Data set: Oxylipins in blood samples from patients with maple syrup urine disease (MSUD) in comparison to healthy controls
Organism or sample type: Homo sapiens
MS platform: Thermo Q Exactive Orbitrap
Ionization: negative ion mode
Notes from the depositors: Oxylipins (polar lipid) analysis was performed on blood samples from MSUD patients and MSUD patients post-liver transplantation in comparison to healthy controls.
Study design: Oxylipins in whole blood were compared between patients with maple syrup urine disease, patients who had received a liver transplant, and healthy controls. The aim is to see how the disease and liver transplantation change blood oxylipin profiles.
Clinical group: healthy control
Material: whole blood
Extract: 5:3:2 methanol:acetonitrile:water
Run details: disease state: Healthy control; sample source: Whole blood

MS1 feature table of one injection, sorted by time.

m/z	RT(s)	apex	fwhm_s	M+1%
263.126	257	5.0e4	2	-
144.102	257	4.2e5	3	9
400.343	257	3.3e5	3	28
188.092	257	3.2e5	3	11
301.239	257	2.9e5	3	20
552.376	257	2.8e5	3	27
580.308	257	2.0e5	3	31
434.304	257	1.8e5	3	28
398.328	257	1.6e5	3	25
323.221	257	1.5e5	3	26
574.292	257	1.1e5	3	33
558.314	257	1.0e5	2	45
502.292	257	1.0e5	3	28
694.564	257	6.1e4	2	-
642.280	257	5.8e4	2	-
648.296	257	4.5e4	2	-
363.216	258	2.9e5	6	-
431.203	258	4.5e4	3	-
415.318	258	2.0e5	3	27
361.200	258	7.7e4	3	-
364.227	258	3.9e5	3	-
498.263	258	3.0e5	3	-
309.153	258	1.7e5	14	-
131.914	258	8.4e4	115	-
272.959	258	4.6e4	32	-
654.303	259	1.4e5	3	38
352.117	259	4.7e4	3	-
576.286	259	6.3e4	3	-
378.242	260	7.9e4	3	-
291.160	260	7.7e4	7	-
310.931	260	7.1e4	32	-
526.293	260	4.9e4	2	-
317.212	260	2.1e5	3	24
333.136	260	1.3e5	3	-
453.322	260	9.2e4	3	-
319.228	260	3.2e5	3	23
365.141	260	2.6e5	7	19
630.303	260	9.3e4	5	29
744.334	260	6.3e4	2	-
424.247	261	7.4e4	3	-
552.286	261	5.4e4	2	-
424.344	261	2.9e5	3	23
241.181	261	2.5e5	3	13
349.236	261	1.8e5	3	20
600.307	261	1.5e5	3	29
584.329	261	1.5e5	3	35
528.307	261	1.4e5	3	27
720.579	261	8.7e4	2	39
668.295	261	7.2e4	3	-
522.311	261	5.0e4	3	-
277.217	261	4.4e4	4	-
327.254	261	4.0e5	3	20
578.391	261	3.9e5	3	32
426.359	261	3.6e5	3	30
188.092	261	3.5e5	3	9
460.320	261	3.0e5	3	28
606.324	261	2.7e5	3	33
183.012	261	1.1e5	7	-
722.504	261	8.2e4	2	43
134.073	261	5.6e4	3	-
554.310	261	5.5e4	3	-
270.208	262	1.5e5	3	-
520.365	262	7.1e4	2	-
674.312	262	6.2e4	3	-
652.317	262	5.3e4	3	40
416.330	262	4.5e4	1	-
361.200	262	5.9e4	3	-
149.008	262	1.3e5	3	-
584.231	262	4.4e4	1	-
502.271	263	2.4e5	2	19
452.278	263	2.4e5	3	30
221.154	263	1.4e5	5	19
566.250	263	1.3e5	3	24
481.354	263	1.0e5	4	38
285.244	263	7.4e4	3	-
166.039	263	6.2e4	3	-
255.589	263	6.0e4	23	-
570.258	263	5.3e4	2	-
478.294	263	4.9e4	2	-
564.264	263	4.7e4	2	-
237.149	263	1.5e5	3	-
648.275	263	9.0e4	2	-
544.306	263	7.7e4	6	-
343.228	263	7.3e4	3	-
207.139	264	2.3e5	2	15
449.255	264	3.7e5	3	-
542.252	264	1.3e5	3	26
517.242	264	4.4e4	2	-
474.263	264	4.8e5	3	30
458.349	264	9.7e4	3	31
269.249	264	7.3e4	3	-
456.209	264	6.5e4	3	47
311.259	264	5.7e4	3	-
250.145	265	2.0e5	2	16
373.045	265	1.6e5	3	27
365.231	265	1.5e5	3	18
453.323	265	1.0e5	3	32
321.174	265	6.4e4	4	-
470.225	265	5.6e4	2	46
399.275	266	6.8e4	3	-
233.154	266	6.5e4	3	-
315.164	266	4.5e4	2	-
424.247	267	4.4e5	2	22
496.365	267	2.3e5	3	30
307.264	267	1.4e5	3	26
680.319	267	6.5e4	2	-
492.235	267	5.8e4	2	-
476.979	267	2.0e5	2	-
267.197	267	9.6e4	3	-
564.352	267	6.3e4	2	-
387.215	267	6.1e4	2	-
392.977	268	1.0e5	3	-
400.250	268	7.0e4	2	39
325.239	268	5.5e4	5	-
456.973	268	5.1e4	2	-
469.217	268	4.8e4	4	49
563.016	268	5.2e4	2	-
313.239	269	4.8e5	3	19
606.303	269	4.1e5	3	31
528.286	269	1.8e5	3	26
478.294	269	1.6e5	3	28
197.154	269	1.4e5	4	-
458.349	269	1.0e5	3	24
674.290	269	8.5e4	3	26
269.249	269	6.9e4	3	-
656.319	270	4.1e5	3	34
578.302	270	2.0e5	3	28
528.310	270	1.0e5	2	32
724.306	270	9.0e4	2	-
283.228	270	6.9e4	14	-
368.148	270	6.8e4	3	-
640.295	270	5.7e4	3	-
384.143	270	5.4e4	2	-
271.228	270	2.8e5	3	18
592.266	271	1.0e5	3	-
517.244	271	4.3e5	3	33
277.145	271	2.6e5	3	19
539.226	271	4.5e4	3	-
448.212	271	4.5e4	4	-
526.315	271	4.4e5	3	26
680.318	271	2.7e5	3	34
602.303	271	1.4e5	3	27
622.290	271	1.2e5	3	41
552.309	271	7.9e4	3	-
229.181	271	5.4e4	3	-
748.306	271	4.8e4	3	-
616.295	272	2.6e5	2	27
678.311	272	1.6e5	3	52
279.233	272	1.5e5	2	21
694.289	272	1.5e5	3	31
608.357	272	7.6e4	3	38
762.276	272	7.1e4	2	-
321.174	272	6.8e4	4	-
768.294	272	6.2e4	3	-
624.314	272	5.6e4	4	-
700.306	272	3.3e5	3	37
185.154	272	2.0e5	3	-
341.270	272	5.7e4	4	-
720.332	272	2.6e5	3	46
321.244	272	1.0e5	4	-
582.342	273	6.5e4	5	-
323.169	273	1.7e5	15	-
462.227	273	8.2e4	3	57
436.200	274	1.1e5	3	22
462.204	274	5.2e4	2	-
576.187	274	4.5e4	2	-
476.207	274	4.4e4	3	-
757.491	274	4.5e5	2	42
514.216	274	2.7e5	3	26
508.199	274	1.9e5	2	25
492.222	274	1.3e5	3	35
365.231	274	1.1e5	3	21
779.473	274	9.4e4	2	38
671.796	274	5.4e4	3	-
476.219	274	5.3e4	3	-
478.167	274	5.0e4	3	-
560.210	274	4.9e4	2	-
536.199	274	4.4e4	1	-
558.237	274	4.4e4	2	-
305.176	274	8.5e4	6	-
494.339	274	5.9e4	13	-
427.307	274	5.0e4	3	-
303.233	275	1.0e5	3	25
690.418	275	8.2e4	3	-
718.289	275	1.3e5	3	32
646.290	275	1.0e5	2	42
632.357	275	8.1e4	2	29
672.294	275	6.7e4	3	-
468.273	275	6.5e4	3	-
299.259	275	4.8e5	4	18
592.266	275	4.6e5	2	29
243.196	275	3.1e5	3	13
724.306	275	2.5e5	3	38
614.347	275	2.2e5	3	35
640.295	275	2.0e5	3	34
660.259	275	1.3e5	3	45
702.311	275	1.3e5	3	57
447.143	275	6.2e4	3	-
408.252	275	6.0e4	3	-
519.746	275	5.3e4	2	-
514.244	275	4.9e4	19	-
708.285	275	4.7e4	2	-
786.276	275	4.6e4	2	-
147.084	275	4.5e4	2	-
638.261	275	4.4e4	6	-
441.127	275	4.4e4	3	-
379.156	276	4.3e5	3	22
183.012	276	2.0e5	8	-
493.336	276	1.6e5	15	-
768.431	276	1.4e5	3	39
197.154	276	1.1e5	3	-
566.251	276	1.1e5	2	35
438.263	276	6.2e4	3	-
515.252	276	6.0e4	15	-
200.939	276	5.1e4	119	-
279.163	276	4.7e5	3	15
700.306	277	3.9e5	5	33
679.314	277	1.2e5	4	49
768.294	277	8.3e4	4	-
762.276	277	7.6e4	4	-
206.942	277	5.8e4	110	-
684.286	277	5.8e4	5	-
712.261	277	4.7e4	3	-
647.343	277	4.6e4	3	-
694.289	277	2.4e5	4	38
205.159	277	2.3e5	3	15
617.299	277	1.6e5	4	-
622.290	277	1.6e5	5	-
648.292	277	1.1e5	4	31
553.327	277	1.0e5	3	-
581.322	277	9.9e4	3	-
275.169	277	5.9e4	9	-
746.299	277	4.8e4	4	-
507.745	277	1.1e5	3	61
198.941	277	8.4e4	119	-
672.373	277	6.3e4	3	-
767.415	277	5.6e4	4	-
224.069	277	4.7e4	3	-
141.335	277	4.7e4	3	-
279.233	278	3.0e5	3	29
608.357	278	1.9e5	4	32
141.084	278	1.5e5	4	-
507.319	278	8.9e4	3	-
565.275	278	4.4e4	3	-
678.311	278	3.1e5	4	-
520.268	278	1.3e5	3	33
612.307	278	9.2e4	3	34
650.369	278	4.6e4	5	-
202.939	278	9.7e4	124	-
201.940	278	9.6e4	118	-
466.294	278	8.1e4	3	-
203.940	278	5.6e4	74	-
616.294	279	4.1e5	4	-
595.288	279	2.0e5	3	35
204.940	279	1.4e5	113	-
594.340	279	8.0e4	4	-
178.887	279	7.3e4	159	-
363.254	279	7.2e4	3	-
594.302	279	6.5e4	4	-
347.259	279	6.2e4	3	-
643.289	279	5.8e4	2	-
623.293	279	5.8e4	4	-
108.995	279	5.7e4	9	-
173.045	279	5.3e4	193	-
624.286	279	5.1e4	4	-
541.305	279	4.5e4	3	-
233.930	279	4.4e4	15	-
303.233	279	1.5e5	3	-
746.348	279	1.5e5	3	40
319.228	279	1.0e5	3	25
693.997	279	7.9e4	29	-
650.950	279	6.5e4	15	65
421.227	279	3.4e5	3	24
125.070	279	7.6e4	3	-
528.274	279	6.5e4	3	-
236.930	279	5.3e4	101	-
734.389	279	4.6e4	8	-
520.385	279	4.5e4	2	-
558.237	280	1.4e5	2	26
600.204	280	8.8e4	3	46
636.258	280	3.1e5	5	35
656.022	280	2.5e5	2	18
630.237	280	1.4e5	2	28
420.252	280	1.2e5	2	-
598.249	280	1.1e5	2	-
692.001	280	8.6e4	14	-
620.232	280	5.6e4	2	-
766.415	280	5.6e4	6	-
610.373	280	5.1e4	3	-
698.224	280	4.4e4	2	-
397.227	280	4.0e5	2	20
489.359	280	1.8e5	2	34
339.254	280	1.5e5	4	20
323.259	280	9.8e4	4	-
317.212	280	9.4e4	2	-
101.932	280	9.0e4	19	-
682.333	280	7.8e4	2	-
750.420	280	6.6e4	5	48
704.243	280	6.3e4	2	-
584.240	280	6.3e4	2	-
529.304	280	5.8e4	2	-
604.318	280	5.5e4	2	-
736.404	280	5.3e4	6	-
645.993	280	5.0e4	2	-
441.253	281	1.6e5	3	26
497.167	281	8.1e4	14	-
634.238	281	8.0e4	3	43
485.279	281	7.5e4	3	-
311.184	281	6.8e4	4	-
628.222	281	5.2e4	4	-
566.250	281	4.5e5	3	30
223.170	281	3.1e5	3	16
457.236	281	6.9e4	4	-
517.305	281	5.3e4	2	-
152.995	281	4.7e4	3	-
144.102	282	2.3e5	3	-
530.324	282	5.5e4	3	-
540.352	282	4.7e5	3	30
570.285	282	2.8e5	3	32
612.255	282	2.6e5	3	25
580.407	282	2.0e5	3	32
712.405	282	1.7e5	5	38
329.270	282	1.7e5	3	19
428.375	282	1.7e5	3	29
188.092	282	1.4e5	3	-
687.277	282	1.3e5	3	37
327.254	282	1.2e5	4	-
534.237	282	1.2e5	3	25
462.336	282	1.2e5	3	-
426.359	282	1.1e5	3	-
574.251	282	9.3e4	3	-
608.338	282	8.8e4	3	-
576.204	282	7.9e4	3	-
351.253	282	7.3e4	5	-
788.456	282	7.3e4	2	49
658.334	282	6.8e4	4	-
180.859	282	6.5e4	15	-
119.070	282	5.6e4	2	-
560.237	282	5.5e4	4	-
694.994	282	5.4e4	16	-
558.284	282	5.2e4	3	-
596.228	282	5.1e4	2	-
177.859	282	4.9e4	8	-
438.263	282	3.0e5	3	22
692.996	282	1.6e5	15	-
606.237	282	1.2e5	3	-
691.001	282	7.9e4	17	-
506.247	282	7.5e4	15	-
728.399	282	5.8e4	4	-
674.368	282	5.7e4	5	-
680.241	282	4.9e4	2	-
510.215	283	9.2e4	3	-
710.389	283	7.8e4	4	33
678.363	283	5.3e4	7	-
761.522	283	1.6e5	3	39
684.373	283	4.8e4	3	-
117.927	284	4.0e5	48	-
134.893	284	1.3e5	14	-
494.237	284	7.7e4	3	36
438.216	284	7.3e4	3	-
478.235	284	5.9e4	3	-
341.212	284	5.1e4	1	-
172.889	284	4.9e4	164	-
175.888	284	4.8e4	118	-
552.331	284	3.4e5	3	28
516.232	284	1.9e5	3	20
528.273	284	1.0e5	3	31
574.315	284	6.9e4	5	-
164.956	284	6.7e4	14	-
498.380	284	2.2e5	3	31
271.228	284	1.9e5	3	15
309.280	284	1.3e5	3	-
663.276	284	8.7e4	3	-
698.389	284	6.9e4	5	-
555.273	284	5.7e4	3	-
704.378	284	5.4e4	9	-
164.926	284	5.2e4	10	-
288.937	284	5.2e4	14	-
347.259	284	4.8e4	4	-
542.250	284	4.5e4	2	-
594.282	285	3.9e5	2	-
269.212	285	2.6e5	6	17
235.170	285	2.5e5	3	-
173.030	285	1.5e5	14	-
239.165	285	1.1e5	2	-
662.270	285	6.7e4	2	-
636.352	285	5.4e4	4	-
460.245	285	5.2e4	2	-
552.273	285	5.1e4	3	-
200.858	285	4.8e4	6	-
286.934	285	4.7e4	13	-
191.180	285	4.6e4	2	-
668.378	285	4.6e4	6	-
262.096	285	4.6e4	25	-
102.955	285	4.5e4	9	-
538.315	285	4.5e4	3	-
310.931	285	4.4e4	13	-
566.367	285	4.4e4	2	-
694.394	285	3.7e5	4	40
284.223	285	1.2e5	3	-
